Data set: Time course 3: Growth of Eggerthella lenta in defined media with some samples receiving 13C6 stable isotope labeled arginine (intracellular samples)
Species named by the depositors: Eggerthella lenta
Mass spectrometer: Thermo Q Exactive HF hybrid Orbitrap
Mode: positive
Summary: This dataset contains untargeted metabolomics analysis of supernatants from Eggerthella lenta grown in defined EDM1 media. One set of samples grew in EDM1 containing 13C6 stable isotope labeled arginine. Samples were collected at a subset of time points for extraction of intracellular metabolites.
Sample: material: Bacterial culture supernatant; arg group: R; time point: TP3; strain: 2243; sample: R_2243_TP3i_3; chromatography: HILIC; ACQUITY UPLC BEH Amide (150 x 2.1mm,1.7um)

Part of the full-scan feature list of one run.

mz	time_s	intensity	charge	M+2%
258.8859	305	3.9e4	-	-
113.1636	306	1.1e5	-	-
197.1681	306	1.0e5	-	-
141.9289	306	5.9e4	-	-
345.8945	306	4.0e4	-	-
88.0217	306	3.9e4	-	-
127.0980	306	1.1e5	-	-
110.5219	306	9.2e4	-	-
182.9978	306	7.1e4	-	-
260.1512	306	4.7e4	-	-
227.2197	306	4.4e4	-	-
300.2022	306	4.2e4	-	-
122.0966	307	1.3e5	-	-
122.9641	307	5.4e4	-	-
141.9908	307	5.4e4	-	-
606.3698	307	4.3e4	-	-
193.9299	307	3.9e4	-	-
214.0602	308	1.2e5	-	-
196.1531	308	7.6e4	-	-
141.9701	308	5.7e4	-	-
196.1877	308	5.4e4	-	-
214.2050	308	5.0e4	-	-
163.9907	308	1.4e5	-	-
99.0138	308	1.2e5	-	-
632.3932	308	6.2e4	-	-
639.5643	309	5.3e4	-	-
97.5145	309	1.5e5	-	-
210.1849	309	5.4e4	-	-
672.4096	309	4.9e4	-	-
143.9593	310	4.3e5	-	-
89.5069	310	2.5e5	-	-
111.9685	310	2.0e5	-	-
196.1804	310	1.9e5	-	-
215.1044	310	1.2e5	-	-
183.9851	310	1.0e5	-	-
99.5124	310	9.2e4	-	-
77.0390	310	6.7e5	-	-
73.0649	310	3.3e5	-	-
214.1158	310	1.7e5	-	-
276.8972	310	5.2e4	-	-
158.0348	310	4.0e4	-	-
76.0394	311	8.1e4	-	-
214.1293	311	7.4e4	-	-
218.0912	311	5.2e4	-	-
628.3832	311	4.7e4	-	-
336.3110	311	4.1e4	-	-
85.0761	311	6.7e5	-	-
83.0605	312	1.6e5	-	-
355.8769	312	6.0e4	-	-
650.3963	312	5.1e4	-	-
143.9592	313	3.8e5	-	-
214.1488	313	3.3e5	-	-
196.2200	313	7.9e4	-	-
217.0981	313	6.7e4	-	-
97.0397	313	4.3e4	-	-
214.0291	313	2.1e5	-	-
124.0758	313	5.3e4	-	-
213.1972	313	4.9e4	-	-
300.2021	313	4.2e4	-	-
99.0554	313	3.9e4	-	-
73.0843	314	5.0e4	-	-
213.9746	314	4.9e4	-	-
214.0361	314	1.5e5	-	-
100.0394	315	6.7e4	-	-
231.1302	315	5.9e4	-	-
214.1380	315	5.1e4	-	-
214.1190	315	1.2e5	-	-
196.1793	316	2.4e5	-	-
196.1615	316	2.3e5	-	-
129.1024	316	1.1e5	-	-
118.0686	316	6.0e4	-	-
694.4223	316	4.2e4	-	-
320.2071	317	3.2e5	-	-
196.1196	317	7.1e4	-	-
151.0867	317	4.0e4	-	-
155.9744	317	3.9e4	-	-
213.2074	317	9.5e4	-	-
233.1220	317	5.5e4	-	-
140.9666	317	5.5e4	-	-
223.0544	317	5.3e4	-	-
159.0267	317	5.0e4	-	-
141.9285	317	4.7e4	-	-
183.0019	317	4.5e4	-	-
204.0867	318	6.2e4	-	-
107.5174	318	4.4e4	-	-
197.1679	318	1.0e5	-	-
260.1511	318	5.0e4	-	-
87.0442	318	4.8e4	-	-
106.0500	320	4.4e4	-	-
182.9769	320	1.0e5	-	-
196.2222	320	6.6e4	-	-
214.9730	321	1.8e5	-	-
213.2122	321	1.6e5	-	-
117.1023	321	1.0e5	-	-
196.1561	321	7.9e4	-	-
224.9885	321	4.7e4	-	-
112.0758	321	4.6e4	-	-
462.1470	321	4.2e4	-	-
131.1181	321	3.3e5	-	-
198.1769	321	2.9e5	-	-
150.0585	321	1.5e5	-	-
141.9526	321	1.5e5	-	-
182.9759	321	1.4e5	-	-
130.0501	321	1.0e5	-	-
74.0940	321	7.7e4	-	-
198.1600	321	6.4e4	-	-
231.1029	321	6.3e4	-	-
196.0488	321	6.0e4	-	-
214.0707	322	3.3e5	-	-
107.0704	322	1.1e5	-	-
196.1522	322	7.0e4	-	-
209.0923	322	6.3e4	-	-
169.0973	322	4.4e4	-	-
208.1699	322	4.1e4	-	-
135.1018	322	3.9e4	-	-
149.0235	322	3.9e4	-	-
214.1446	323	2.6e5	-	-
302.1966	323	1.8e5	-	-
196.1836	323	1.0e5	-	-
214.0544	323	6.0e4	-	-
158.0195	323	5.7e4	-	-
194.1181	323	4.9e4	-	-
320.8842	323	4.4e4	-	-
542.7005	323	3.9e4	-	-
258.1705	324	2.9e5	-	-
198.1768	324	2.2e5	-	-
89.5068	324	1.9e5	-	-
152.0475	324	7.4e4	-	-
125.0905	324	7.4e4	-	-
183.9851	324	6.8e4	-	-
313.1436	324	6.4e4	-	-
115.0868	324	3.6e5	-	-
97.0762	324	7.7e4	-	-
196.2193	324	7.1e4	-	-
158.0813	324	4.9e4	-	-
106.0500	324	4.2e4	-	-
127.0728	325	2.3e5	-	-
100.9321	325	1.4e5	-	-
293.1911	325	1.3e5	-	-
98.9843	325	7.1e4	-	-
196.1868	325	6.4e4	-	-
141.9528	325	1.1e5	-	-
231.1299	325	6.4e4	-	-
213.2075	326	1.0e5	-	-
214.9775	326	9.7e4	-	-
148.0428	326	9.5e4	-	-
226.0903	326	7.1e4	-	-
85.1323	326	4.0e4	-	-
214.1505	327	1.8e5	-	-
215.1044	327	1.3e5	-	-
198.1958	327	8.4e4	-	-
158.0348	327	4.3e4	-	-
214.9714	327	1.8e5	-	-
214.0637	328	1.9e5	-	-
89.5069	328	1.5e5	-	-
110.5219	328	7.4e4	-	-
170.1176	328	5.4e4	-	-
289.1580	328	5.2e4	-	-
178.0354	328	4.5e4	-	-
196.1449	328	4.5e4	-	-
141.1025	328	4.4e4	-	-
213.9664	328	4.3e4	-	-
234.9563	328	4.2e4	-	-
227.2196	328	4.0e4	-	-
214.1124	328	2.7e5	-	-
148.0429	328	1.7e5	-	-
134.0813	328	1.3e5	-	-
126.0551	328	1.2e5	-	-
141.9524	328	1.1e5	-	-
300.1264	328	7.3e4	-	-
196.1531	328	7.3e4	-	-
140.9667	328	5.9e4	-	-
214.2044	328	5.9e4	-	-
196.1899	328	5.4e4	-	-
127.0868	328	5.3e4	-	-
75.0554	328	5.2e4	-	-
239.1495	328	4.9e4	-	-
214.2111	328	4.0e4	-	-
76.0758	329	2.7e5	-	-
371.3161	329	5.2e4	-	-
343.2121	329	4.1e4	-	-
214.1295	330	6.8e4	-	-
138.0916	331	5.7e5	1	-
214.1225	331	1.2e5	-	-
214.0534	331	1.0e5	-	-
392.2467	331	9.2e4	-	-
214.0258	331	5.8e4	-	-
214.1377	331	5.3e4	-	-
60.0446	331	6.3e5	-	-
142.0040	331	1.8e5	-	-
293.1912	331	1.4e5	2	-
214.0339	332	2.8e5	-	-
306.1913	332	1.7e5	-	-
60.0577	332	1.1e5	-	-
197.1682	332	9.0e4	-	-
196.1211	332	6.2e4	-	-
237.2327	332	4.6e4	-	-
197.1680	332	8.7e4	-	-
190.1231	332	5.9e4	-	-
214.0460	332	5.4e4	-	-
